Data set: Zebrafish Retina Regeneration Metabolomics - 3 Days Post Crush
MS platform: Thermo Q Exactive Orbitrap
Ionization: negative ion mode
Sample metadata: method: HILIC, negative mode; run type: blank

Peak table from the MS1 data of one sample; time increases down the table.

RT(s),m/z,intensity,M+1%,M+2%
495,334.938,3.2e4,-,-
495,116.963,3.0e4,-,-
495,132.029,3.0e4,-,-
495,349.874,2.9e4,-,-
495,477.812,2.6e4,-,-
495,158.892,2.6e4,-,-
495,357.907,2.5e4,-,-
495,158.992,2.4e4,-,-
495,143.980,2.4e4,-,-
495,119.016,2.4e4,-,-
495,150.933,2.3e4,-,-
495,161.967,1.9e4,-,-
496,364.889,1.4e5,-,-
496,200.952,9.6e4,-,-
496,372.865,5.6e4,-,-
496,334.858,4.7e4,-,-
496,276.878,3.4e4,-,-
496,317.941,3.0e4,-,-
496,92.024,2.9e4,-,-
496,210.900,2.7e4,-,-
496,144.019,2.6e4,-,-
496,337.948,2.2e4,-,-
496,434.809,2.0e4,-,-
497,262.990,7.1e4,-,-
497,299.919,3.8e4,-,-
497,322.914,3.1e4,-,-
497,220.967,2.8e4,-,-
497,181.986,2.6e4,-,-
497,203.947,2.6e4,-,-
497,353.004,2.5e4,-,-
497,134.864,2.3e4,-,-
498,417.845,4.8e4,-,-
498,155.946,3.2e4,-,-
498,325.184,2.8e4,-,-
498,99.044,2.2e4,-,-
499,202.948,3.1e4,-,-
499,236.979,2.8e4,-,-
500,146.922,1.4e5,-,-
500,164.949,3.6e4,-,-
500,403.855,2.9e4,-,-
